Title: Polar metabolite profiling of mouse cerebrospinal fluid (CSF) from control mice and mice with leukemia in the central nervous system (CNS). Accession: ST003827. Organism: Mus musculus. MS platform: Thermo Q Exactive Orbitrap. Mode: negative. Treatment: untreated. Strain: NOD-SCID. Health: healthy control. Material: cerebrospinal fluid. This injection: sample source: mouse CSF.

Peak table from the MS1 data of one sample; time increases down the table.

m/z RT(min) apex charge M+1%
347.043 10.36 5.7e5 - -
382.053 10.36 4.9e5 - -
231.051 10.38 3.1e6 - -
335.062 10.39 4.4e6 - -
191.011 10.39 1.9e6 - -
421.074 10.39 1.2e6 1 8
315.036 10.39 8.3e5 - -
257.982 10.39 7.6e5 - -
289.029 10.39 6.7e5 - -
219.034 10.39 5.2e5 - -
461.024 10.39 4.9e5 - -
481.065 10.39 4.8e5 - -
599.020 10.41 7.5e5 - -
149.034 10.42 2.5e6 - -
130.999 10.42 2.2e6 - -
617.033 10.42 9.6e5 1 30
137.036 10.42 6.9e5 - -
118.023 10.42 6.2e5 - -
635.043 10.42 5.0e5 1 37
193.024 10.44 3.3e6 - -
155.000 10.44 2.8e6 - -
131.024 10.44 2.5e6 - -
191.012 10.44 1.5e6 - -
208.046 10.44 9.3e5 - -
163.017 10.44 7.4e5 - -
128.980 10.44 6.9e5 - -
232.054 10.44 5.5e5 - -
73.029 10.47 4.8e6 - -
112.012 10.47 2.9e6 - -
172.025 10.47 1.6e6 - -
191.029 10.47 1.5e6 - -
128.007 10.47 9.1e5 - -
174.013 10.47 7.4e5 - -
154.051 10.47 6.7e5 - -
337.049 10.47 6.4e5 - -
212.056 10.47 5.9e5 - -
536.986 10.47 5.1e5 - -
394.044 10.47 4.6e5 - -
633.028 10.49 1.1e6 - -
306.083 10.49 4.7e5 - -
209.019 10.50 3.3e6 - -
189.021 10.50 1.7e6 - -
615.017 10.50 1.7e6 - -
233.011 10.50 1.6e6 - -
163.032 10.50 1.5e6 - -
129.023 10.50 1.4e6 - -
518.976 10.50 1.4e6 1 25
163.018 10.50 1.3e6 - -
152.981 10.50 8.3e5 - -
166.051 10.50 8.1e5 - -
346.079 10.50 8.0e5 - -
177.031 10.50 8.0e5 - -
459.009 10.50 7.6e5 - -
421.024 10.50 7.5e5 - -
129.058 10.50 6.0e5 - -
211.025 10.50 5.7e5 - -
189.041 10.50 5.6e5 - -
213.041 10.50 5.1e5 - -
440.999 10.52 4.2e6 1 16
649.022 10.52 7.6e5 - -
183.007 10.52 4.6e6 - -
146.046 10.52 4.2e6 - -
118.999 10.52 3.3e6 - -
316.068 10.52 2.5e6 1 17
129.024 10.52 2.0e6 - -
100.012 10.52 1.7e6 - -
631.012 10.52 1.6e6 1 32
228.997 10.52 1.5e6 - -
378.037 10.52 1.5e6 - -
647.007 10.52 1.2e6 1 10
99.056 10.52 9.4e5 - -
534.970 10.52 8.8e5 - -
369.047 10.52 7.4e5 - -
260.041 10.52 6.6e5 - -
84.045 10.52 6.1e5 - -
509.059 10.52 5.8e5 - -
223.025 10.52 5.6e5 - -
230.067 10.52 5.4e5 - -
235.046 10.52 5.4e5 - -
164.035 10.52 4.8e5 - -
453.994 10.54 4.1e6 1 19
438.983 10.54 3.3e6 1 20
437.019 10.54 2.2e6 1 16
110.025 10.55 5.1e6 - -
165.029 10.55 2.2e6 - -
129.014 10.55 1.9e6 - -
114.020 10.55 1.5e6 - -
247.031 10.55 1.2e6 - -
417.042 10.55 1.1e6 - -
137.035 10.55 5.8e5 - -
179.046 10.55 5.5e5 - -
275.125 10.55 5.1e5 - -
131.026 10.55 4.7e5 - -
147.056 10.55 4.6e5 - -
341.073 10.58 1.8e6 - -
98.025 10.58 1.8e6 - -
456.993 10.58 1.6e6 1 15
246.975 10.58 1.6e6 - -
207.005 10.58 1.1e6 - -
247.967 10.58 9.3e5 - -
